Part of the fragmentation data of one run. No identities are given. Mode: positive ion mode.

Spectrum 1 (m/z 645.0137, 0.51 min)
  645.0214,100
  457.1806,34
  555.7886,29
  432.3307,28
  428.4118,27
  490.2788,27
  499.0335,27
  386.7736,25
  605.7328,24
  392.8776,20
  533.9023,20
  549.8625,19
  603.4576,18
  535.6876,18
  322.9981,17
  406.9623,17
  232.9839,16
  341.7388,16
  600.8068,15
  578.8104,14

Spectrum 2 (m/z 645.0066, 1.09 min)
  645.0017,100
  438.8117,48
  474.7520,48
  373.1162,42
  569.7574,42
  513.5303,36
  609.8987,33
  236.1471,31
  512.9612,31
  599.9359,31
  625.8459,31
  609.0013,28
  574.2704,24
  617.7124,24

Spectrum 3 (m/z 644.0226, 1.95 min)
  644.0134,100
  641.0092,20
  346.8656,10
  198.9144,9
  324.0272,8
  583.4371,8
  282.9165,7
  299.0726,7
  576.3220,7
  583.2440,7
  246.9586,7
  525.1188,6
  492.3656,6
  568.8336,6
  518.0056,5
  430.8268,5
  291.0377,5
  617.9611,5
  288.9217,5
  576.9081,5
  597.0920,5
  600.9007,5

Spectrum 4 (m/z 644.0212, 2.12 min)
  433.3045,100
  535.8746,96
  426.8491,78
  531.8815,61
  640.9845,55
  641.0144,55
  120.0342,53
  614.9287,53
  566.9337,51
  480.2053,49
  487.3559,49
  465.8405,47
  434.8126,43
  630.9844,43
  479.5172,41
  551.8362,41
  496.7835,39
  494.1006,37
  286.9384,35

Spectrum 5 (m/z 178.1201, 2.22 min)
  178.1221,100
  119.0496,25
  174.9992,7
  160.9751,6
  167.0224,6
  138.9887,5
  153.9794,5
  150.0133,5

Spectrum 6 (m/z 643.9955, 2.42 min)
  641.0311,100
  602.0327,82
  631.4938,58
  399.7628,56
  454.8605,56
  486.0450,51
  366.9201,47
  570.2635,47
  500.0155,45
  574.7652,45
  375.9874,44
  587.9045,44
  494.6697,42
  326.9748,40
  383.2833,40
  438.9272,40
  286.8866,36
  307.9447,33
  420.7714,33
  452.9099,33
  520.5632,31
  604.9952,31

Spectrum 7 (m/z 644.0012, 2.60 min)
  644.0103,100
  557.6234,13
  421.3256,13
  641.0107,12
  598.7283,11
  554.9677,10
  567.0630,10
  528.3694,9
  581.8927,9
  614.8873,9
  295.9188,9
  594.9085,9
  336.1904,8
  140.0655,8
  431.1749,7
  335.8514,7
  257.1753,6
  290.9054,6
  565.0697,6
  592.4709,6
  571.7729,6
  332.2264,5

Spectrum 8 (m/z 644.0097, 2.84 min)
  644.0109,100
  414.9428,13
  412.1703,12
  334.1562,10
  179.0185,9
  461.8148,8
  292.1535,7
  568.9995,7
  622.9612,7
  85.0570,7
  477.6720,7
  578.8407,7
  621.0673,7
  587.7382,7
  602.0315,7
  348.7912,6
  479.0697,6
  209.0612,6
  513.1074,6
  434.1712,5
  502.8359,5

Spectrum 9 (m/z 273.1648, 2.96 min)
  273.1662,100
  237.7751,10
  173.0003,8
  250.9380,8
  202.0576,7
  169.1203,5
  115.9837,5
  192.9248,4
  254.9804,4

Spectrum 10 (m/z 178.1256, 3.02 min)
  119.0457,100
  91.0539,94
  150.9781,71
  116.0014,69
  107.0210,60
  120.0500,50
  171.9728,46

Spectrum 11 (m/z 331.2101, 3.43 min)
  331.2122,100
  159.0077,13
  329.1966,12
  229.9281,9
  329.2216,9
  242.9583,8
  207.1269,8
  306.8813,8
  208.0960,6
  302.0642,6
  305.0887,6
  228.8881,5

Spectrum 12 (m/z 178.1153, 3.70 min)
  119.0477,100
  116.0024,76
  149.0151,76

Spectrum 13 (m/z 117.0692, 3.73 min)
  115.0527,100
  117.0688,78

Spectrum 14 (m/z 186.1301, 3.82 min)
  163.1146,100
  181.1259,50
  79.0233,27
  145.1003,21
  163.9425,21
  127.0913,12
  176.1011,11
  139.0750,9
  93.0369,8
  181.9393,8
  164.1115,8
  143.9714,7
  75.0252,7
  79.0041,7
  167.1037,7
  98.9866,6
  117.9834,6
  173.0192,6
  146.1095,5
  186.1281,5

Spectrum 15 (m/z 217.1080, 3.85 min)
  217.1049,100
  176.0306,12
  201.1052,10
  172.9527,9
  115.9989,8
  159.0102,7
  193.9778,7
  153.0748,7
  154.9398,7
  195.9462,7
  132.9607,7
  172.9933,7
  208.0370,7
  213.0924,6
  183.0956,6
  188.1199,6
  194.9438,6
  167.9478,5

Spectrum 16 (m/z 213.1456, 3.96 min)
  213.1437,100
  187.1064,14
  137.0609,11
  129.9341,11
  102.9716,10
  167.0582,10
  172.9533,8
  177.0205,8
  195.1216,7

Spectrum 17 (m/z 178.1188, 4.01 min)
  178.1201,100
  119.0510,23
  91.0508,10
  146.0670,9
  130.9992,7

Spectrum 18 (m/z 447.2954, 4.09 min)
  447.2927,100
  318.8938,10
  352.8566,9
  353.3460,9
  433.0027,9
  240.9200,9
  228.9318,7
  322.8485,7
  429.3808,6
  284.9314,6
  361.1252,6
  362.0054,6
  355.9582,6
  179.0105,6
  291.3492,6
  444.0075,6
  233.1174,5
  359.1470,5
  369.0070,5
  235.0938,5
  345.1776,5
  247.9733,5

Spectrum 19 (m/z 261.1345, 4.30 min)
  261.1324,100
  214.9939,11
  123.0821,10
  112.0786,9
  107.0224,9
  220.9664,9
  190.9628,9
  257.0733,8
  195.9744,7
  203.1396,7
  244.1078,6

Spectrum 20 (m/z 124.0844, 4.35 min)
  124.0873,100
  117.9530,9

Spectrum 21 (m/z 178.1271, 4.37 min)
  119.0482,100
  131.0770,48
  149.0052,29
  165.9840,25
  134.0155,23
  132.0996,17

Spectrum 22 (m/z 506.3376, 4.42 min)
  506.3368,100
  155.0696,21
  483.0181,19
  415.2604,19
  453.0184,17
  474.9808,17
  385.0979,13
  423.0333,12
  159.0052,11
  322.1061,11
  412.9934,11
  191.9172,10
  342.0946,10
  350.8447,9
  368.9816,9

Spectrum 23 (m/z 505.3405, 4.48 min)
  505.3368,100
  305.0021,16
  264.0241,12
  279.1047,9
  297.0543,9
  299.0237,9
  338.8652,8
  502.7825,8
  291.0168,7
  199.8824,7
  427.2190,7
  439.2162,7
  463.8834,6
  478.0519,6
  481.0193,6
  482.3604,6

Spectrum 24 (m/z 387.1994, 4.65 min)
  387.2011,100
  366.0499,12
  264.1385,11
  250.9390,10
  385.2514,10
  124.1097,9
  258.0572,9
  294.9665,9
  293.9424,9
  193.0472,8
  260.9556,7
  283.1572,7
  175.0896,7
  281.9323,7
  286.9031,7
  365.1091,7
  380.9508,6
  341.1768,6
  286.9365,5
  192.9302,5

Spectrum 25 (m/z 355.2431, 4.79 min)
  355.2420,100
  337.2216,16
  343.4141,12
  205.9969,10
  281.1764,10
  329.8444,8
  331.2989,8
  95.0521,8
  353.2330,7
  175.0591,6
  159.0410,6
  161.0978,6
  291.9838,6
  353.1634,6
  275.1439,6
  352.8930,5
  353.2018,5
  190.0960,5
  308.8413,5
  191.9547,5
  159.0759,4
  185.9437,4

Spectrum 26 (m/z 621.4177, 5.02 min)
  621.4162,100
  540.0069,45
  477.9900,25
  245.9369,20
  393.9732,19
  413.9742,17
  475.9941,14
  415.9711,14
  289.9452,14
  267.9409,13
  331.9508,13
  558.0205,12
  243.9375,11
  274.9366,11
  351.9620,10
  309.9495,9
  541.0114,9
  248.9148,9
  329.9561,8
  269.9357,8
  227.9225,8
  287.9466,8

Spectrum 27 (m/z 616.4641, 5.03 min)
  616.4680,100
  540.0015,65
  175.1305,52
  117.0906,51
  247.9294,44
  245.9442,43
  246.9180,41
  233.1795,40
  290.9235,40
  289.9351,37
  288.9963,37
  599.4395,31
  244.9246,29
  241.9417,26
  243.9356,24
  125.0028,23
  212.9180,22
  327.9650,22
  227.9236,21
  289.7236,21
  309.9531,21
  513.9073,21

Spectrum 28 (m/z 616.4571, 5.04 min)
  117.0894,100
  616.4613,91
  599.4269,60
  245.9362,56
  540.0031,56
  287.9458,51
  210.9212,41
  175.1312,36
  288.9291,36
  269.9398,35
  477.9792,35
  351.9628,34
  196.9657,33
  308.8809,33
  250.9164,28
  290.9333,28
  455.9846,26
  475.9878,25
  117.9989,24
  242.0349,24
  232.9220,24
  413.9739,23

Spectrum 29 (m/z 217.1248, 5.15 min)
  194.9733,100
  172.9543,76
  203.8792,67
  159.0077,52

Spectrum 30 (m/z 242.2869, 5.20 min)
  242.2843,100
  218.1241,13
  237.8821,10
  205.0003,8
  223.1279,8
  176.0077,7
  85.0998,7
  230.9456,7
  230.2441,6
  111.1152,6
  123.0632,6
  148.9463,6
  151.1487,6
  167.0246,5
  220.0274,5
  221.1486,4

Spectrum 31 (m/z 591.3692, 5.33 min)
  591.3710,100
  473.8751,9
  112.0365,7
  264.9897,7
  542.9330,7
  203.1095,7
  413.2707,6
  589.7518,6
  326.8006,6
  546.3649,6
  211.0045,5
  310.3152,5
  103.0487,5
  369.1294,5
  439.0870,4
  258.9815,4
  544.7509,4
  548.3593,4

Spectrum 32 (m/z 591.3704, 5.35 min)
  591.3678,100
  555.3642,10
  545.3817,10
  479.2192,9
  164.0415,8
  546.3878,8
  218.9537,7
  551.0211,7
  588.4327,7
  392.9606,6
  543.5194,6
  534.0889,6
  547.9678,6
  553.1703,6
  468.6522,5
  555.2428,5
  420.0866,5
  463.0190,4

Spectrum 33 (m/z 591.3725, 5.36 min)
  591.3718,100
  349.1239,10
  547.3936,9
  463.2229,9
  458.2375,8
  589.4189,8
  311.1532,7
  548.7413,7
  233.1166,7
  297.1752,7
  569.9461,7
  589.3428,7
  351.0540,6
  545.3511,6
  548.9817,6
  115.0756,6
  422.1472,5
  583.8090,5

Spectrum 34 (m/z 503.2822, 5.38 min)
  503.2811,100
  457.2517,14
  369.0186,10
  119.0872,9
  202.1055,9
  451.2296,8
  455.2548,8
  481.0554,7
  117.0897,7
  274.9890,7
  500.3329,7
  205.1306,7
  303.1977,7
  219.0698,7
  462.9665,6
  339.2165,6
  357.0063,6
  501.3047,6
  426.2753,6
  464.1810,6
  299.8800,5
  434.3286,5

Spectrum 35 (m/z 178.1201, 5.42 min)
  178.1217,100
  119.0502,22
  91.0535,10
  146.9293,5
  149.0095,4
  97.9894,4
  150.0676,3

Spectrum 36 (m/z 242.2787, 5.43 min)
  193.0509,100
  218.1267,94
  85.0981,85
  179.0083,61
  226.1765,61
  77.0008,55

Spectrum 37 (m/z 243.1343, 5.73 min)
  243.1335,100
  183.1025,29
  222.0028,27
  158.9966,24

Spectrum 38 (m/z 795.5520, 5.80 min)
  795.5482,100
  95.0451,5
  175.1325,4
  183.1416,4
  410.7117,4
  426.3117,4
  728.0258,4
  147.0292,4
  237.9319,4
  733.3141,4
  785.8058,4
  140.9999,3
  177.1159,3
  624.1951,3
  493.2683,3
  679.4553,3
  675.9821,3
  773.3825,3
  792.5957,3
  467.2318,3
  667.2571,3
  689.9137,3

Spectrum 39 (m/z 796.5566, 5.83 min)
  796.5472,100
  471.9213,6
  582.8620,5
  735.0034,5
  793.5071,5
  417.0757,4
  792.6116,4
  793.5998,4
  407.2246,4
  347.2154,4
  117.0939,3
  648.3883,3
  204.9839,3
  380.3153,3
  715.4686,3
  742.1031,3
  559.8108,3
  793.3295,3
  389.2402,3
  578.3155,3
  99.9913,2
  368.0094,2

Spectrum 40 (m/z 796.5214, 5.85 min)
  676.5325,100
  604.3690,90
  690.4818,76
  145.0595,73
  413.3428,66
  792.5972,63
  415.0860,61
  155.0140,56
  205.1236,56
  208.1572,56
  754.6589,54
  770.2692,54
  751.3121,51
  255.1528,49
  399.9005,49
  453.9440,49
  775.5438,49
  373.0438,46
  731.8956,46
  483.8429,44
  792.5323,44
  793.5938,44

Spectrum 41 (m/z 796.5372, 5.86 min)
  796.5437,100
  164.9286,5
  437.2075,5
  446.2964,5
  661.3996,5
  713.0565,5
  775.0445,5
  792.5924,5
  793.5437,4
  174.1158,4
  421.2237,4
  729.9348,4
  553.0061,4
  622.4180,4
  741.1323,4
  195.0398,4
  432.2282,4
  557.1052,4
  605.2401,3
  613.2868,3
  792.4951,3
  793.0410,3

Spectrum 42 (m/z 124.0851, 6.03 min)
  124.0874,100
  83.0624,6
  84.0413,4
  113.9576,4

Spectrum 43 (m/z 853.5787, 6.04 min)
  853.5897,100
  258.1646,7
  650.6415,7
  168.0443,7
  444.2610,7
  153.0333,7
  484.1572,6
  815.9252,6
  405.8308,6
  249.1642,5
  316.8640,5
  480.1462,5
  605.1020,5
  817.2223,5
  850.6295,5
  117.0907,5
  329.1724,4
  573.1404,4
  796.9969,4
  797.2069,4
  579.3378,4
  716.0935,4

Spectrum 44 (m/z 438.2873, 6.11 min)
  438.2892,100
  89.0606,12
  216.0562,10
  165.0773,9
  133.0966,8
  345.6704,7
  227.1984,7
  213.1041,6
  270.0891,6

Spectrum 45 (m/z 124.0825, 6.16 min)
  78.0334,100

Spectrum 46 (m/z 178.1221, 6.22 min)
  178.1205,100
  119.0485,31
  135.9429,16
  122.0613,12
  97.0653,12
  96.0442,11

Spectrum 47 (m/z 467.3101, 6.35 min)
  467.3119,100
  81.0301,14
  465.1411,9
  375.4498,7
  387.2402,7
  423.3314,7
  117.0778,6
  137.0963,6
  418.7897,6
  250.9790,6
  348.3677,5
  375.0202,5
  389.2524,5
  319.2076,4
  465.7948,4

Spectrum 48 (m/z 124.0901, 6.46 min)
  124.0866,100
  83.0583,5
  105.0337,5

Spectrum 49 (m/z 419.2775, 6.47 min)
  221.1664,100
  254.0618,88
  333.1731,82
  398.2867,82
  149.0191,79
  333.2444,79
  358.9233,79
  360.0203,79
  321.0185,76
  107.9676,73
  119.0788,70
  101.0716,67
  398.1290,67
  401.2818,64
  175.1134,61
  239.1568,55
  296.9919,52

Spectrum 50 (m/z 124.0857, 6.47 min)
  124.0863,100
  107.0634,4

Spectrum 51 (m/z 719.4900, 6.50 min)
  719.4957,100
  245.1854,10
  661.2179,10
  136.0751,9
  624.6433,9
  653.9954,8
  503.1299,8
  678.4806,8
  404.0479,7
  433.8311,7
  574.3305,7
  628.9525,7
  677.4479,7
  605.1786,6
  80.9488,6
  140.0690,6
  437.2451,6
  659.8942,6
  547.1142,5

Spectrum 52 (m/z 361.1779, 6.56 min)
  361.1765,100
  359.2004,11
  327.2552,10
  328.2714,7
  155.1071,6
  111.0107,6
  162.0507,6
  191.9627,6
  123.0786,5
  277.0132,5
  301.8725,4

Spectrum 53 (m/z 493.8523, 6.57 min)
  186.1215,100
  491.3051,73
  111.1164,42
  475.2589,39
  345.8181,37
  432.8533,36
  313.0626,35
  435.2698,33
  364.8508,30
  307.1384,28
  363.1801,27
  118.0929,25
  369.2584,24
  491.1811,24
  190.0132,21
  237.1196,20
  435.2194,19
  219.0359,18
  351.1593,18
  421.8415,18

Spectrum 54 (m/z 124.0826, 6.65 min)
  91.9567,100
  81.0750,75
  90.9455,69

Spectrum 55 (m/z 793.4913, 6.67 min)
  793.4980,100
  412.0899,11
  789.5440,10
  203.1273,7
  735.4601,7
  355.2857,6
  533.3441,6
  589.3429,6
  790.5438,6
  226.1193,6
  459.2577,6
  184.0697,5
  189.0282,5
  616.9966,5
  697.4445,5
  790.4212,5
  791.5419,5

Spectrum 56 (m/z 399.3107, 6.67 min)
  399.3138,100
  356.2139,7
  312.2960,6
  397.2912,6
  282.1052,6
  283.2491,6
  357.1359,6
  397.1114,5
  379.3119,5
  245.1189,4

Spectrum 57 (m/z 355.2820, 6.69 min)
  355.2826,100
  331.3015,51
  77.0060,15
  313.1793,15
  117.0761,15
  84.0833,12
  353.2819,10
  289.1825,8
  142.9410,8
  75.0261,7
  148.0848,7
  295.2843,7
  349.2960,7
  353.2413,6

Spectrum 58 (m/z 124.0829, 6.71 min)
  117.9542,100

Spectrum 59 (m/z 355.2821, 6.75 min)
  355.2805,100
  331.3119,18
  313.2909,10
  332.3070,6
  113.0798,6
  231.1436,6
  117.0789,4
  132.0607,4
  332.8990,4
  97.0431,4
  140.1438,3
  77.0061,3
  131.0886,3
  334.3081,3
  339.0422,2
  147.0871,2
  293.1406,2
  274.1081,2
  333.2897,2
  353.2379,2
  184.0755,2
  95.0154,2

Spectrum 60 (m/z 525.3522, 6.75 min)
  525.3489,100
  291.1991,12
  187.0015,10
  89.0585,9
  133.0850,8
  164.9198,8
  481.3715,8
  488.0216,8
  90.0654,7
  271.2749,7
  327.1914,7
  444.1810,7
  510.4013,7

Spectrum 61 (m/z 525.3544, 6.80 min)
  525.3516,100
  509.4011,19
  117.0889,18
  175.1303,10
  523.3311,10
  133.0855,9
  390.2550,7
  307.2120,7
  497.5980,7
  327.1853,7
  346.2501,7
  249.2131,7
  257.1642,6
  499.8164,6
  509.3541,6
  201.0880,5
  242.2831,5
  283.1731,5
  173.1370,5

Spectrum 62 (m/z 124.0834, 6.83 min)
  124.0855,100
  123.0916,10
  123.0676,4

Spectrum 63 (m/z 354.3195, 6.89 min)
  354.3158,100
  331.2975,60
  75.0246,33
  230.1405,25
  313.2871,24
  350.3125,24
  131.0878,23
  117.0718,23
  107.0714,18
  349.8378,18
  96.9965,17
  215.1302,17
  253.2679,17
  255.1301,17
  337.2198,17
  332.3028,15
  159.1180,14
  293.1615,14
  139.0744,13
  141.1095,13
  147.0858,13
  335.2280,12

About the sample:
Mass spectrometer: maXis
Study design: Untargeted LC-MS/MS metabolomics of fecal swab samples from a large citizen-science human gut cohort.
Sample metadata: run type: blank
Dataset: AmericanGut3K dataset
Accession: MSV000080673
